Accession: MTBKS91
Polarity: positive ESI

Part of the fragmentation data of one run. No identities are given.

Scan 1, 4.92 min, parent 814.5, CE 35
255.3  1
412.4  2
435.3  3
443.4  1
472.4  2
545.3  2
557.4  13
574.4  100
575.0  3
605.3  26
616.4  1
634.3  73
635.1  3
754.4  2

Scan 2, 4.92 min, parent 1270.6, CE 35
443.3  8
545.3  2
605.3  9
1030.6  3
1061.5  1
1072.6  4
1088.6  2
1089.7  5
1090.6  100
1091.6  4
1210.6  3

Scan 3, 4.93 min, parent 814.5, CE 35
435.2  2
545.3  2
557.4  12
574.4  100
575.1  3
605.4  27
616.4  1
633.2  2
634.4  74
635.4  2
754.5  1

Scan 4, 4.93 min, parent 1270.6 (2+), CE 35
443.2  9
545.3  1
605.3  9
1030.6  3
1061.6  1
1072.6  5
1088.8  1
1089.7  4
1090.6  100
1091.6  7
1210.7  2

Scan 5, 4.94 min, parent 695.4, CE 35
220.7  2
222.1  72
223.1  7
236.2  4
292.4  3
293.2  100
294.2  16
310.3  1
456.5  1
457.3  38
458.2  9
474.3  69
475.3  15
487.3  2
500.4  3
513.3  21
514.3  7
530.5  4
531.3  83
532.3  23
558.3  2
677.4  13
678.4  49
679.4  16

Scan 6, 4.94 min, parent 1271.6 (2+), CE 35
443.3  5
444.3  2
605.3  6
606.3  2
1030.7  2
1031.6  1
1072.6  3
1073.6  2
1090.6  100
1091.6  60
1092.6  3
1210.7  2
1211.7  2

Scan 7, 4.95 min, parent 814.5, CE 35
255.3  1
435.3  3
545.3  2
557.4  13
574.4  100
575.0  4
605.3  27
616.5  1
633.8  5
634.4  74
635.5  2
754.5  2

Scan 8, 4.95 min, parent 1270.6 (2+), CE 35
443.3  8
545.4  2
605.4  8
1030.7  3
1061.6  1
1072.7  4
1088.8  1
1089.7  2
1090.6  100
1091.6  11
1210.7  2

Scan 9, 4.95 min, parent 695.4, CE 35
222.0  68
223.1  7
236.1  5
275.2  2
292.3  2
293.2  100
294.2  14
310.2  1
403.1  1
457.2  35
458.2  7
473.3  1
474.2  58
475.3  13
487.3  2
500.3  2
512.3  1
513.3  20
514.3  7
530.4  3
531.3  78
532.3  24
677.4  14
678.4  42
679.3  16

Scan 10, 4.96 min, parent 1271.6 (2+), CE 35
443.3  7
444.3  2
605.4  6
606.4  2
1030.6  2
1031.7  1
1048.6  1
1072.6  3
1073.7  3
1090.6  100
1091.6  57
1092.6  4
1210.7  2
1211.7  2

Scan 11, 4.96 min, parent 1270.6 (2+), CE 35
443.3  8
545.2  2
605.3  9
1030.6  3
1061.6  1
1072.6  4
1089.9  4
1090.6  100
1091.6  6
1210.7  3

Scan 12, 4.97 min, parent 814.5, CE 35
255.3  1
435.3  3
545.4  2
557.4  13
574.4  100
575.0  5
605.4  29
616.5  1
634.4  77
635.5  2
754.5  2

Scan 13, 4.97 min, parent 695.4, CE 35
221.1  8
222.1  66
223.2  7
236.1  5
292.3  2
293.2  100
294.2  16
310.3  1
403.2  2
456.4  1
457.2  36
458.3  9
474.2  65
475.2  14
487.3  2
500.4  3
513.2  20
514.3  6
530.4  3
531.3  82
532.4  26
558.4  2
677.4  15
678.3  46
679.3  16

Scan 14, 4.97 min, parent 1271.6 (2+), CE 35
443.3  6
444.3  2
545.3  1
605.3  6
606.4  2
1030.6  2
1031.6  1
1072.6  4
1073.7  2
1090.6  100
1091.6  60
1092.6  4
1210.6  2
1211.7  3

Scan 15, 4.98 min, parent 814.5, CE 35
435.3  3
545.4  2
557.4  12
574.4  100
605.3  25
616.4  1
634.3  67
635.0  4
754.4  1

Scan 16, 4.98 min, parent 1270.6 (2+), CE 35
443.3  9
545.4  2
605.4  8
1030.6  3
1072.6  4
1089.7  2
1090.6  100
1091.6  5
1210.7  4
1211.7  1
1228.7  1
1232.7  1
1251.7  1
1292.7  1

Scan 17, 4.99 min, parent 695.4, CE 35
221.9  68
223.0  9
236.2  5
292.4  2
293.2  100
294.1  17
310.2  2
403.2  1
456.5  1
457.2  38
458.3  8
473.5  1
474.2  65
475.2  14
487.4  2
500.2  4
513.3  23
514.3  8
530.4  3
531.3  92
532.3  26
533.3  1
558.2  1
677.4  17
678.3  49
679.4  14

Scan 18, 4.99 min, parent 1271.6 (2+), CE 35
443.3  6
444.4  2
605.4  6
606.4  3
1030.7  1
1031.6  1
1072.7  4
1073.6  2
1090.6  100
1091.6  61
1092.6  3
1210.7  3
1211.8  4
1252.8  2

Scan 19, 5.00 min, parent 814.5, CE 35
435.3  3
545.4  2
557.4  13
574.4  100
575.4  1
604.5  1
605.4  25
616.5  1
634.4  76
754.5  2

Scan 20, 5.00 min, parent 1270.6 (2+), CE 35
443.3  9
545.3  2
605.4  9
1030.6  3
1048.7  1
1061.6  1
1072.6  4
1089.9  2
1090.7  100
1091.6  5
1210.7  4
1211.7  1
1228.8  2
1251.7  2
1252.8  2
1292.7  1
1293.8  1

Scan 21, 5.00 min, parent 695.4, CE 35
221.3  13
222.1  61
223.1  6
236.1  5
275.2  1
293.1  100
294.2  16
403.3  1
456.3  1
457.2  37
458.3  8
473.5  2
474.3  67
475.2  17
487.3  2
500.3  3
513.3  19
514.4  7
530.4  4
531.3  95
532.3  23
558.4  3
677.4  15
678.4  49
679.3  15

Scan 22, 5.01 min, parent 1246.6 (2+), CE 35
610.4  1
772.5  1
1210.7  14
1211.7  4
1228.7  100
1229.6  11

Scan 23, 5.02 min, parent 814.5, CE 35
435.3  3
545.4  2
557.4  12
574.3  100
575.0  3
605.4  26
616.4  1
634.3  73
635.0  4
754.5  2

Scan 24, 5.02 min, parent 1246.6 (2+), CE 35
610.4  2
772.6  1
1210.7  15
1211.7  4
1228.1  3
1228.7  100
1229.6  10

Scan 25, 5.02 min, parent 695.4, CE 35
221.3  10
222.1  67
223.1  7
236.1  5
275.2  1
292.3  3
293.2  100
294.2  17
310.2  1
456.3  2
457.2  35
458.2  9
474.3  58
475.2  12
487.3  2
500.3  3
513.3  20
514.3  6
530.4  4
531.3  80
532.3  25
533.2  3
558.3  1
676.5  1
677.3  15
678.3  43
679.3  17

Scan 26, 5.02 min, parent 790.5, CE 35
754.5  3
772.5  100

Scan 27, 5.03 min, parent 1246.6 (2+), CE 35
610.4  1
772.5  1
1196.7  1
1210.7  14
1211.7  4
1228.7  100
1229.6  9

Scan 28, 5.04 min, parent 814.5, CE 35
435.3  3
545.4  2
557.4  12
574.4  100
605.4  26
616.4  1
634.4  69
635.0  4
754.5  3

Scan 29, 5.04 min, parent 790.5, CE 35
754.6  3
772.5  100

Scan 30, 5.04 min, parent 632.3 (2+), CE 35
241.1  1
259.1  3
295.1  21
325.0  14
457.0  5
469.2  2
487.1  1
572.4  2
610.4  70
611.4  5
613.4  3
614.5  3
754.5  1
771.4  1
772.5  58
773.4  4
789.2  1
790.5  100
791.5  12
792.7  2
793.5  1

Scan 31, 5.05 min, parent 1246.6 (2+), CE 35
610.4  1
1196.7  1
1197.7  1
1210.7  12
1211.7  3
1228.7  100
1229.6  10

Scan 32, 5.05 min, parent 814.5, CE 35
435.3  3
545.3  2
557.4  13
574.4  100
575.0  4
605.3  25
606.0  2
616.4  1
634.3  78
635.4  1
754.4  5

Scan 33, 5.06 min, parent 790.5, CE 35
754.5  4
772.5  100
773.2  3

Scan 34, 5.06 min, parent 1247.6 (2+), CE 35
610.4  2
772.5  2
1196.8  1
1210.7  17
1211.7  14
1212.7  3
1228.8  100
1229.7  80
1230.6  10
1231.6  1

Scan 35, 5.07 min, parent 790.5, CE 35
754.6  3
772.5  100

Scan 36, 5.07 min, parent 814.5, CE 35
255.2  1
412.3  1
435.3  3
545.4  2
557.4  13
574.4  100
592.5  1
605.4  25
616.4  1
633.7  6
634.4  66
635.0  4
754.5  9
755.4  1

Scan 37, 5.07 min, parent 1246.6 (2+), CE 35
1196.7  2
1210.7  11
1211.7  3
1228.7  100
1229.7  8

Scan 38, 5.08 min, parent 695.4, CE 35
222.0  78
223.1  7
236.2  4
275.2  1
291.2  1
292.6  6
293.2  100
294.2  19
310.3  2
403.3  1
456.3  1
457.3  40
458.3  7
473.4  1
474.3  65
475.3  13
487.3  3
500.3  3
501.3  1
512.3  1
513.3  23
514.3  6
515.4  1
530.4  5
531.3  89
532.3  31
533.3  4
534.4  2
558.3  2
649.3  2
676.4  1
677.4  19
678.4  47
679.4  16

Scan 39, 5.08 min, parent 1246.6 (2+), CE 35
610.4  1
1196.7  2
1210.7  13
1211.7  2
1228.7  100
1229.6  8

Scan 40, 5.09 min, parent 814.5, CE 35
412.4  2
435.3  3
472.4  1
545.5  2
557.4  12
574.4  100
592.5  2
604.7  1
605.4  23
616.4  1
634.4  80
635.4  1
652.4  1
753.5  1
754.5  21
755.5  4
